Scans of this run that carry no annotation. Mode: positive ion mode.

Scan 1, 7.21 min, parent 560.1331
223.0681=28  224.0700=10  225.0436=7
225.0708=7  227.0457=13  284.0499=9
300.0669=10  301.0656=8  302.0595=9
356.0728=12  357.0708=24  358.0721=16
560.1318=100

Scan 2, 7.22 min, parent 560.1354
223.0685=15  225.0432=9  225.0665=13
226.0528=8  227.0479=9  286.0078=9
288.0122=9  299.0677=11  300.0659=10
302.0596=11  356.0799=11  357.0702=15
358.0746=11  359.0701=10  560.1343=100

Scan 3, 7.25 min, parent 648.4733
115.0804=4  117.0967=22  133.1059=3
147.1224=6  175.1382=19  176.1407=3
189.1698=5  233.1827=6  251.1897=3
291.1165=8  329.1737=3  347.1808=39
348.1867=7  385.2277=7  403.2490=7
441.2926=31  442.2958=8  591.4026=6
648.4664=100

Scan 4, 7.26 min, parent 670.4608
87.0507=1  115.0798=1  117.0956=5
175.1375=3  186.1286=1  233.1769=1
389.2561=1  447.2859=1  505.3369=1
667.4598=3  667.7939=2  668.1287=2
670.4583=100

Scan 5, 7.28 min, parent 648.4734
99.0848=3  115.0825=5  117.0963=20
147.1219=8  157.1247=3  175.1391=18
189.1703=5  233.1800=3  235.0550=3
291.1173=11  292.1200=3  347.1816=28
348.1870=4  385.2285=6  403.2411=4
441.2957=36  442.3001=12  591.3918=8
592.4014=3  648.4645=100

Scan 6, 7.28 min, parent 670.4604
117.0960=3  175.1373=4  186.1275=2
233.1781=3  234.1869=1  667.4582=1
667.7973=1  668.1279=2  670.4582=100

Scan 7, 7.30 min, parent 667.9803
81.0378=28  117.0953=100  175.1371=80
186.1275=29  233.1810=71  311.2955=35
389.2556=31  495.2594=28  496.2712=73

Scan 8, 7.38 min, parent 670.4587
87.0508=5  115.0810=5  117.0949=5
299.0663=5  667.4553=12  667.7830=11
668.1276=8  670.4568=100

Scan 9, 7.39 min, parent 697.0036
117.0959=68  175.1371=100  233.1708=28
389.2551=22  429.2878=25

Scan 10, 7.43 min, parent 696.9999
117.0956=100  175.1346=47  186.1263=35
233.1749=45  255.1560=17  313.2034=23
429.2822=13  447.2982=20  487.3267=17
545.3655=18  621.4169=19

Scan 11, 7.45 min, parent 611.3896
87.0500=16  381.3053=4  588.3881=5
609.3397=9  611.3897=100

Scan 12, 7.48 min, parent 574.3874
572.0280=5  574.3900=100

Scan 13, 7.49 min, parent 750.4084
709.3858=100  710.3087=3  710.3851=56
711.3805=51  712.3817=13

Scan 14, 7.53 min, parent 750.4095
709.3803=100  710.3864=44  711.3816=52
712.3804=11  713.3843=5  747.4907=2

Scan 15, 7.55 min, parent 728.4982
117.0963=11  175.1402=8  233.1783=5
371.2426=3  685.4338=8  686.4435=3
728.4973=100

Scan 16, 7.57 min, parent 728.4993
99.0857=2  117.0960=6  157.1073=2
175.1382=3  186.1258=2  233.1806=1
487.3262=1  685.4421=4  686.4366=2
728.5008=100

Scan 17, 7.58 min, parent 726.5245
117.0961=100  157.1115=14  175.1385=32
186.1277=17  233.1805=39  255.1657=17
291.2186=15  313.1981=11  447.3096=13
685.4342=33

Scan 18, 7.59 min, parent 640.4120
87.0495=9  617.4046=11  617.9069=4
640.4138=100

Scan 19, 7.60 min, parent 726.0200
117.0967=60  175.1371=100  186.1281=43
233.1790=36  255.1603=13  291.2213=19
331.2122=17  447.3001=13  505.3334=12
685.4358=25  686.4514=15

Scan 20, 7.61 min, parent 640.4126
87.0508=6  203.1296=3  617.9130=5
638.1393=4  640.4126=100

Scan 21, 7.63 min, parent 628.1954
73.0538=9  167.0601=7  223.0675=61
224.0688=14  225.0478=22  267.0026=7
281.0545=11  285.0133=40  286.0132=9
297.0859=9  299.0654=53  300.0638=14
301.0621=8  355.0727=100  356.0732=32
357.0707=19  359.0310=26  360.0320=7
371.1029=24  372.1041=8  373.0920=8
429.0906=10

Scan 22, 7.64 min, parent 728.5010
115.0807=1  117.0965=4  157.1080=1
175.1369=2  176.1413=1  186.1270=1
215.1513=1  233.1789=3  234.1805=1
255.1556=1  313.2013=1  331.2215=1
389.2498=2  447.2933=1  505.3352=2
563.3754=1  685.4317=2  728.5014=100

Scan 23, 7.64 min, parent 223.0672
73.0529=5  132.9635=4  151.0301=4
155.9785=5  169.0401=7  191.0047=40
196.9804=7  207.0365=43  209.0150=100
210.0155=11  211.0094=8

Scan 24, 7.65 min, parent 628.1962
73.0536=9  167.0598=9  223.0673=67
224.0677=12  225.0468=26  267.0021=8
281.0544=11  285.0120=42  286.0122=10
287.0110=7  297.0849=7  299.0654=52
300.0659=15  301.0628=9  355.0729=100
356.0731=33  357.0710=21  359.0314=25
360.0292=8  371.1039=23  372.1039=8
429.0914=9

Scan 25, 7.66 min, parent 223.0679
151.0312=12  191.0075=34  207.0373=42
208.0362=12  209.0176=100  210.0135=18
211.0133=17

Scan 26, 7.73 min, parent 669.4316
87.0490=6  227.1301=5  397.2160=3
622.0297=3  667.4606=3  669.4304=100

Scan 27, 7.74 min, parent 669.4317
87.0483=5  227.1324=5  622.0336=3
667.7951=4  669.4321=100

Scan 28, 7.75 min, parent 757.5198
117.0972=8  175.1385=9  186.1267=3
233.1788=4  313.2028=2  371.2438=2
389.2511=2  713.3863=4  757.5224=100

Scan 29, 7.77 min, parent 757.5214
99.0890=1  117.0970=8  157.1268=1
175.1368=4  186.1283=3  215.1477=1
233.1799=4  234.1819=1  244.1664=1
313.2024=1  371.2429=2  389.2526=1
621.4224=1  713.3882=3  714.3939=1
755.0472=1  757.5208=100

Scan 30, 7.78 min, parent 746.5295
99.0858=11  115.0802=12  117.0952=71
119.0956=8  157.1108=7  175.1373=70
176.1373=17  177.0958=8  186.1281=8
233.1790=31  291.2184=10  313.1996=7
331.2233=8  371.2441=7  407.3063=8
447.2881=6  505.3307=7  563.3782=11
709.3796=100  710.3860=29  711.3714=8
744.8574=11

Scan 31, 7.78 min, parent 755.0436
117.0956=71  157.1079=14  175.1376=32
186.1297=28  215.1471=9  233.1762=30
313.2026=8  314.2081=6  331.2076=9
389.2529=7  563.3759=12  710.3823=48
711.3815=100  712.3837=75  713.3797=12

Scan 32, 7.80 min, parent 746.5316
81.0366=5  99.0858=7  115.0802=10
117.0961=58  119.0907=29  175.1377=49
233.1771=30  255.1610=6  263.1269=8
291.2200=8  313.2031=13  371.2396=8
389.2599=7  395.2091=6  429.2861=6
487.3267=9  505.3389=7  563.3860=9
699.3693=7  709.3815=100  710.3841=29
744.8392=6

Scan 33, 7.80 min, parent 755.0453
81.0384=9  115.0794=6  117.0963=54
157.1073=5  157.1258=6  175.1373=45
186.1290=22  215.1498=13  233.1790=24
273.1882=8  291.2236=8  313.2040=6
371.2424=10  389.2513=6  710.3867=37
711.3800=100  712.3828=53  713.3859=13

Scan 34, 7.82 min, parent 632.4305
73.0528=3  157.1305=4  223.0656=10
224.0683=8  225.0578=6  281.0602=4
285.0099=5  286.0146=4  287.0142=3
299.0643=7  300.0646=4  301.0644=3
343.0249=3  355.0717=7  356.0735=15
357.0716=10  360.0278=3  361.0294=8
371.1023=3  372.1060=3  373.1007=5
632.4323=100

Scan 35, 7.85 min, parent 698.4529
87.0506=14  203.1319=4  675.4482=2
676.4551=2  696.4577=4  698.4550=100

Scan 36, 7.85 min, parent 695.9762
87.0503=100  117.0961=15  203.1334=23
675.4520=18  675.9503=15  693.4702=16

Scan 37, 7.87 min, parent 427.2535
164.9896=21  179.0041=49  180.9848=46
183.0006=22  194.9998=44  196.9780=20
197.0138=96  198.0156=19  198.9939=59
210.9953=25  213.0107=85  214.9881=62
217.0046=16  229.0057=75  232.9972=16
247.0153=32  247.0657=14  263.0630=16
265.0771=41  266.0815=14  281.0724=41
427.2529=100

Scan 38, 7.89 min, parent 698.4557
87.0486=11  203.1329=4  285.0127=4
355.0751=3  675.4580=4  675.9528=4
698.4517=100

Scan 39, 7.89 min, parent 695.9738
87.0498=100  117.0954=29  190.9071=31
203.1329=34  675.4418=31  693.4541=36

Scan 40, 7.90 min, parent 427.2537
164.9895=17  179.0051=39  180.9841=44
183.0001=22  195.0002=69  196.9794=31
197.0156=100  198.0159=16  198.9944=65
210.9946=28  213.0108=79  214.0098=16
214.9891=50  217.0045=24  229.0054=80
231.0199=16  233.0000=26  247.0147=34
247.0646=16  265.0770=55  281.0716=34
427.2529=89

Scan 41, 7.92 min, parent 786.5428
117.0954=8  175.1371=6  186.1334=3
291.2206=4  786.5432=100

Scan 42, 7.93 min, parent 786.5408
99.0860=1  117.0963=8  175.1384=5
233.1771=2  255.1589=1  291.2202=2
371.2390=2  783.1875=2  786.5414=100

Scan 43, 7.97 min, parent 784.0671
117.0969=68  157.1057=20  175.1370=100
176.1410=12  186.1300=30  233.1790=41
244.1721=14  291.2178=16  371.2437=15

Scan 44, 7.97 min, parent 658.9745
99.0866=82  101.0976=39  157.1271=100
495.2673=38

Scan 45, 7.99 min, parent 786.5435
117.0960=6  157.1053=2  175.1380=4
176.1411=1  186.1298=2  187.1326=1
215.1472=1  233.1803=3  313.2061=1
331.2116=1  371.2475=1  389.2523=1
447.3004=1  487.3327=1  737.5057=1
786.5419=100

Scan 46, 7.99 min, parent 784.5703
99.0861=11  101.1030=13  115.0811=17
117.0961=100  157.1098=10  175.1361=63
176.1406=15  186.1284=35  215.1507=15
233.1773=49  291.2166=12  389.2486=14
429.2823=12  505.3343=17

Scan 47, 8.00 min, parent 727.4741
87.0508=11  200.1325=4  203.1331=4
704.4691=6  704.9669=3  727.4749=100

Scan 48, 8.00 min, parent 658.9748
99.0862=46  157.1274=100

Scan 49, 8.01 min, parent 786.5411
81.0375=1  117.0956=5  157.1284=1
175.1374=3  186.1309=2  233.1774=4
284.8156=1  447.2930=1  487.3341=1
505.3343=2  786.5419=100

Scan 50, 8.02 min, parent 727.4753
87.0509=16  200.1234=3  685.4435=4
727.4735=100

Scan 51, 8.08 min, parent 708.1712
223.0679=27  224.0659=16  225.0608=28
227.0504=15  285.0119=13  287.0094=17
299.0647=24  300.0689=14  301.0632=32
302.0613=18  355.0722=32  356.0746=34
357.0704=60  358.0686=43  359.0683=22
360.0309=19  361.0289=19  362.0294=15
373.0984=21  431.0900=16  432.0900=24
708.1705=100

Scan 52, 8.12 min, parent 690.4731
99.0861=4  157.1283=10  190.9036=4
686.8085=12  687.0713=4  687.1406=18
687.4706=11  687.8093=9  690.4744=100

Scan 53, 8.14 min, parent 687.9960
99.0871=22  115.0802=22  157.1265=100
175.1359=21  177.1215=22  186.1275=22
190.9080=41  223.0710=21  233.1787=26
356.0754=25  359.0294=20  429.2811=23
685.4449=38  686.1321=38  686.4523=20

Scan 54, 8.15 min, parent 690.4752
115.0792=3  157.1264=7  190.9100=6
686.8050=9  687.1393=11  687.4742=13
687.8046=4  690.4746=100

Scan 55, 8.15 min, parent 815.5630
117.0966=4  175.1381=7  186.1296=2
215.1505=2  233.1765=3  291.2221=2
503.3268=1  505.3261=2  815.5627=100

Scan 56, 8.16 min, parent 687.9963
99.0843=43  157.1267=94  177.1248=81
190.9084=100  355.0718=49  686.4293=47
686.4716=47

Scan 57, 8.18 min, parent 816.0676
115.0808=2  117.0954=5  157.1100=1
175.1366=3  176.1408=1  186.1274=1
215.1444=2  233.1779=2  291.2213=1
313.2000=2  814.5547=11  816.0648=100

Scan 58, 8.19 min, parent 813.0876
117.0935=100  118.0981=28  157.1078=50
175.1371=68  186.1295=57  215.1520=59
233.1775=83  371.2525=23  795.5248=24
813.0865=24

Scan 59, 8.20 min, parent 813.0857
117.0971=100  157.1230=32  175.1350=51
233.1809=39  291.2237=19  447.2968=21
738.5003=21

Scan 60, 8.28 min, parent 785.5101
87.0500=16  203.1332=9  284.8109=6
763.0182=4  785.5164=100

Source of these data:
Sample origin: Staphylococcus aureus
Mass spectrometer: maXis
Preparation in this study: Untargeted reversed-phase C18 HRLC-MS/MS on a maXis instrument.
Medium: CA-MHB
Method: RP-C18 untargeted HRLC-MS/MS, maXis
Data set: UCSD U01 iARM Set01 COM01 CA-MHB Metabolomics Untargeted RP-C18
